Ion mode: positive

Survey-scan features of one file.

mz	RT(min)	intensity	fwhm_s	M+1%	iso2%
313.904	13.94	1.7e1	6	-	-
418.268	13.94	1.6e1	3	-	-
165.989	13.94	1.7e1	3	-	-
113.018	13.95	3.3e1	44	-	-
138.981	13.95	1.8e1	6	-	-
143.965	13.96	5.5e1	23	-	-
417.250	13.96	3.8e1	18	-	-
466.237	13.97	1.6e1	4	-	-
533.423	13.98	2.3e1	4	-	-
117.964	13.98	1.6e1	10	-	-
616.423	13.99	6.8e1	5	-	-
383.256	13.99	2.3e1	4	-	-
382.254	13.99	1.9e1	3	-	-
115.968	14.00	2.8e1	20	-	-
145.958	14.00	2.2e1	2	-	-
317.219	14.00	2.2e1	4	-	-
491.171	14.00	1.5e1	4	-	-
633.424	14.00	6.9e1	4	-	-
618.437	14.00	3.6e1	5	-	-
550.393	14.00	3.4e1	4	-	-
649.416	14.00	2.1e1	5	-	-
142.992	14.00	1.8e1	3	-	-
243.893	14.01	3.9e1	6	-	-
141.964	14.02	5.5e1	10	-	-
550.402	14.02	3.4e1	4	-	-
381.247	14.02	1.8e1	4	-	-
182.972	14.05	5.2e1	17	-	-
241.895	14.07	2.9e1	5	-	-
145.962	14.07	2.2e1	5	-	-
263.243	14.08	7.1e1	5	-	-
355.291	14.08	4.2e1	3	-	-
165.989	14.08	1.9e1	4	-	-
491.186	14.08	1.7e1	5	-	-
245.230	14.08	1.7e1	4	-	-
494.179	14.08	1.5e1	4	-	-
142.992	14.10	2.0e1	5	-	-
182.968	14.11	5.3e1	15	-	-
111.522	14.11	5.7e1	70	-	-
113.967	14.11	2.9e1	9	-	-
352.326	14.12	6.8e1	5	-	-
101.075	14.13	2.1e1	4	-	-
235.173	14.15	2.8e1	4	-	-
949.532	14.15	2.0e1	2	-	-
353.325	14.15	1.6e1	3	-	-
617.423	14.16	5.6e1	7	-	-
225.048	14.16	2.4e1	4	-	-
374.163	14.16	2.3e1	4	-	-
313.912	14.16	1.7e1	13	-	-
702.546	14.16	1.7e1	7	-	-
619.448	14.16	1.7e1	8	-	-
223.173	14.16	1.6e1	6	-	-
610.373	14.16	7.4e1	4	49	-
617.431	14.16	6.4e1	5	-	-
599.421	14.16	6.4e1	6	-	-
223.993	14.16	4.3e1	7	-	-
123.121	14.16	2.9e1	4	-	-
339.156	14.16	2.9e1	5	-	-
243.217	14.16	2.8e1	4	-	-
109.104	14.16	2.6e1	3	-	-
137.966	14.16	1.8e1	4	-	-
332.152	14.17	6.4e1	5	-	-
111.524	14.18	4.8e1	6	-	-
1045.623	14.19	7.2e1	2	-	-
1047.630	14.19	5.6e1	2	-	-
141.962	14.19	3.7e1	4	-	-
243.893	14.19	2.2e1	4	-	-
272.098	14.21	3.5e1	5	-	-
767.898	14.21	2.0e1	6	-	-
1438.964	14.22	5.0e1	6	90	-
737.928	14.22	3.9e1	6	-	-
735.902	14.22	3.9e1	6	-	-
489.367	14.22	3.8e1	4	-	-
816.392	14.22	3.5e1	4	-	-
1123.133	14.22	3.0e1	3	-	-
766.896	14.22	2.0e1	2	-	-
853.401	14.22	1.7e1	3	-	-
273.086	14.22	7.2e1	4	-	-
707.405	14.22	7.0e1	5	-	-
1451.412	14.22	6.9e1	4	-	-
1093.664	14.22	6.8e1	4	133	-
1451.893	14.22	6.0e1	3	-	-
649.408	14.22	5.4e1	7	-	-
1439.997	14.22	4.6e1	7	51	-
425.295	14.22	4.5e1	5	-	-
867.317	14.22	4.4e1	7	60	65
754.509	14.22	3.6e1	5	-	-
1477.880	14.22	3.6e1	4	-	-
1479.870	14.22	3.3e1	3	-	-
253.189	14.22	3.2e1	6	-	-
830.356	14.22	2.6e1	4	-	-
1449.390	14.22	2.5e1	3	216	-
708.395	14.22	2.4e1	6	-	-
761.397	14.22	2.4e1	6	-	-
1446.924	14.22	2.3e1	4	-	-
1577.829	14.22	2.3e1	4	-	-
772.520	14.22	2.3e1	4	-	-
1098.642	14.22	2.2e1	3	-	-
676.436	14.22	2.1e1	3	-	-
715.509	14.22	2.1e1	5	-	-
771.396	14.22	2.0e1	8	-	-
